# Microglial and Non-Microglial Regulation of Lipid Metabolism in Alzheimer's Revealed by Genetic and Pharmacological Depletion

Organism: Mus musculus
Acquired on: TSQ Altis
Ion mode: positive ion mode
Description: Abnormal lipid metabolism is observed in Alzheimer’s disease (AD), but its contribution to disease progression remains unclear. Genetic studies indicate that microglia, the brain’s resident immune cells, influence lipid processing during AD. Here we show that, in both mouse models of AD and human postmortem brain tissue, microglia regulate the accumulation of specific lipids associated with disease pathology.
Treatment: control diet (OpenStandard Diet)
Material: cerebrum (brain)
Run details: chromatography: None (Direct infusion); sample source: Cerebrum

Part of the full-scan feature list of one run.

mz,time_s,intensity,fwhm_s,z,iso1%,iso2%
730.9,319,1.5e5,7,-,-,-
874.4,319,1.4e5,14,-,-,-
926.5,319,1.4e5,3,-,-,-
707.1,319,1.2e5,14,-,-,-
786.6,320,3.7e5,277,-,-,-
785.6,320,3.5e5,277,-,-,-
777.3,320,2.1e5,10,-,-,-
801.2,320,1.8e5,8,-,-,-
951.8,320,1.6e5,11,-,-,-
837.6,320,1.4e5,277,-,-,-
613.0,320,1.3e5,14,-,-,-
805.6,321,4.1e5,276,-,-,-
747.5,321,2.2e5,22,-,-,-
718.5,321,1.7e5,266,-,-,-
888.6,321,1.6e5,262,-,-,-
732.2,321,1.5e5,11,-,-,-
657.9,321,1.3e5,14,-,-,-
820.9,321,2.5e5,6,-,-,-
744.7,321,2.5e5,9,-,-,-
746.4,321,2.3e5,299,-,-,-
663.2,321,2.2e5,5,1,60,-
866.7,321,2.0e5,18,-,-,-
864.7,321,1.7e5,5,-,-,-
801.9,321,1.7e5,5,-,-,-
621.3,321,1.5e5,8,-,-,-
961.5,321,1.2e5,5,1,84,-
815.6,322,4.3e5,285,-,-,-
751.5,322,1.7e5,43,-,-,-
872.2,322,1.7e5,3,-,-,-
826.9,322,1.5e5,18,-,-,-
773.6,323,3.7e5,10,-,-,-
803.8,323,2.4e5,8,-,-,-
665.2,323,2.1e5,4,1,55,-
733.8,323,1.5e5,10,-,-,-
667.0,323,1.4e5,4,1,59,-
719.4,323,1.4e5,9,-,-,-
832.1,323,1.4e5,8,-,-,-
870.0,323,1.3e5,5,-,-,-
902.3,323,1.2e5,12,-,-,-
798.5,324,1.3e6,285,-,-,-
653.5,324,2.3e5,11,-,-,-
746.6,324,2.2e5,11,-,-,-
716.7,324,1.8e5,4,1,67,-
700.2,324,1.4e5,11,-,-,-
889.0,324,1.4e5,12,-,-,-
687.3,324,1.3e5,14,-,-,-
686.1,324,1.3e5,10,-,-,-
656.0,324,1.2e5,7,1,62,-
748.0,325,2.7e5,10,-,-,-
882.6,325,2.0e5,11,-,-,-
786.0,325,1.9e5,8,-,-,-
750.3,325,1.8e5,6,-,-,-
618.4,325,1.6e5,5,1,59,-
925.2,325,1.3e5,7,-,-,-
899.5,325,1.3e5,11,-,-,-
924.6,325,1.3e5,34,-,-,-
900.5,325,1.2e5,14,-,-,-
869.5,325,1.8e5,5,-,-,-
854.4,325,1.6e5,8,-,-,-
868.7,325,1.4e5,275,-,-,-
823.1,325,1.4e5,6,-,-,-
727.7,325,1.4e5,21,-,-,-
860.6,326,1.7e5,268,1,83,-
714.6,326,1.6e5,15,-,-,-
643.1,326,1.2e5,13,-,-,-
779.6,327,4.5e5,33,-,-,-
865.7,327,2.3e5,4,-,-,-
862.6,327,1.4e5,21,1,85,-
946.5,327,1.4e5,18,-,-,-
821.6,328,4.2e5,4,1,77,-
645.5,328,2.3e5,14,1,63,-
729.9,328,2.1e5,9,-,-,-
996.3,328,1.5e5,3,1,86,-
669.0,328,1.2e5,10,-,-,-
748.6,329,3.2e5,29,-,-,-
693.5,329,2.0e5,41,-,-,-
672.4,329,1.7e5,4,-,-,-
828.5,329,1.6e5,19,-,-,-
826.4,329,1.4e5,38,-,-,-
636.7,329,1.2e5,18,-,-,-
702.6,329,1.9e5,6,-,-,-
875.6,329,1.7e5,24,-,-,-
874.6,329,1.6e5,6,-,-,-
703.5,329,1.5e5,14,-,-,-
704.5,330,1.2e5,24,-,-,-
827.6,331,2.3e5,6,-,-,-
887.4,331,1.3e5,11,-,-,-
824.3,331,1.2e5,12,-,-,-
830.5,332,2.8e5,13,-,-,-
846.3,332,1.4e5,14,-,-,-
644.2,332,1.4e5,4,-,-,-
887.7,332,1.3e5,11,-,-,-
969.4,332,1.3e5,6,1,64,-
673.7,333,2.3e5,6,-,-,-
856.3,333,2.1e5,6,-,-,-
744.5,333,1.9e5,33,-,-,-
647.4,333,2.4e5,3,-,-,-
726.5,333,2.2e5,7,-,-,-
648.3,333,2.0e5,4,-,-,-
954.4,333,1.6e5,4,1,61,-
953.8,333,1.4e5,5,1,53,-
849.7,334,4.7e5,3,1,61,-
653.3,334,2.7e5,6,-,-,-
719.4,334,1.4e5,6,-,-,-
720.2,334,1.4e5,13,1,74,-
742.6,335,4.7e5,278,-,-,-
667.1,335,1.2e5,3,-,-,-
684.7,336,1.6e5,2,-,-,-
879.0,336,1.4e5,5,-,-,-
690.4,337,2.7e5,4,-,-,-
708.1,337,1.4e5,8,-,-,-
662.5,338,2.5e5,6,-,-,-
847.6,338,1.4e5,34,-,-,-
854.6,338,1.3e5,14,-,-,-
809.1,338,1.3e5,9,-,-,-
850.6,339,2.6e5,3,-,-,-
633.5,339,1.6e5,3,-,-,-
807.6,340,3.8e5,23,-,-,-
752.6,340,2.7e5,42,-,-,-
804.1,340,2.1e5,10,-,-,-
777.2,340,1.6e5,10,-,-,-
686.4,340,1.6e5,9,-,-,-
748.8,340,1.5e5,13,-,-,-
913.6,341,2.2e5,6,-,-,-
912.5,341,1.8e5,6,-,-,-
684.4,341,1.7e5,14,-,-,-
748.0,341,1.6e5,18,-,-,-
749.3,341,1.5e5,25,-,-,-
685.3,341,1.4e5,22,-,-,-
835.7,341,5.2e5,3,-,-,-
900.6,341,1.5e5,6,-,-,-
757.6,342,3.5e5,6,-,-,-
773.6,342,1.9e5,11,-,-,-
725.5,342,1.6e5,24,-,-,-
653.5,343,4.3e5,3,1,40,-
933.1,343,1.5e5,13,-,-,-
655.2,343,1.5e5,3,-,-,-
844.9,343,1.2e5,14,-,-,-
701.4,344,2.6e5,4,-,-,-
745.3,344,1.4e5,6,-,-,-
620.4,345,2.0e5,3,-,-,-
629.5,345,3.4e5,3,1,47,-
628.7,345,1.6e5,5,-,-,-
932.6,345,1.4e5,12,-,-,-
904.6,345,1.3e5,22,-,-,-
636.9,346,1.3e5,15,-,-,-
707.5,347,4.0e5,5,1,35,-
706.7,347,1.8e5,5,-,-,-
893.6,347,1.3e5,20,-,-,-
838.0,348,1.2e5,7,-,-,-
602.4,349,1.8e5,3,-,-,-
846.5,349,3.7e5,6,1,47,-
866.4,350,2.4e5,6,-,-,-
750.1,350,1.6e5,7,-,-,-
735.9,350,1.4e5,8,-,-,-
699.4,351,3.3e5,3,-,-,-
700.4,351,3.0e5,3,-,-,-
710.5,352,4.2e5,5,-,-,-
709.7,352,2.8e5,6,-,-,-
755.5,352,2.0e5,34,-,-,-
880.5,352,2.0e5,6,1,73,-
922.7,353,2.3e5,3,1,47,-
688.2,354,1.4e5,6,-,-,-
997.5,354,1.2e5,4,-,-,-
862.6,354,2.6e5,5,-,-,-
861.8,354,2.0e5,6,-,-,-
777.7,355,2.0e5,7,-,-,-
882.3,355,1.8e5,7,1,49,-
848.6,357,6.7e5,3,1,36,-
607.2,357,2.0e5,4,-,-,-
606.4,357,1.5e5,12,-,-,-
731.7,357,1.3e5,13,-,-,-
698.5,358,3.1e5,3,-,-,-
825.6,358,2.4e5,3,-,-,-
724.9,358,1.7e5,8,-,-,-
747.5,358,1.6e5,9,-,-,-
994.8,358,1.4e5,3,-,-,-
854.6,358,1.2e5,11,1,82,-
780.6,358,7.5e5,9,-,-,-
778.6,358,2.3e5,19,-,-,-
623.3,359,2.9e5,6,1,48,25
710.2,359,1.2e5,18,-,-,-
852.5,360,3.9e5,4,1,39,-
753.8,360,2.4e5,11,-,-,-
773.4,360,1.7e5,12,-,-,-
854.4,360,1.4e5,6,-,-,-
749.6,360,1.3e5,6,-,-,-
753.2,362,2.0e5,10,-,-,-
904.2,362,1.6e5,5,-,-,-
779.7,362,2.0e5,4,-,-,-
971.8,362,1.5e5,6,-,-,-
819.9,362,1.3e5,7,-,-,-
891.6,363,1.4e5,4,-,-,-
761.6,364,8.2e5,3,-,-,-
723.1,364,1.6e5,5,-,-,-
748.2,364,1.5e5,10,-,-,-
858.3,364,1.3e5,5,1,60,-
747.8,365,1.4e5,5,-,-,-
838.2,365,1.2e5,6,-,-,-
896.5,365,1.2e5,11,-,-,-
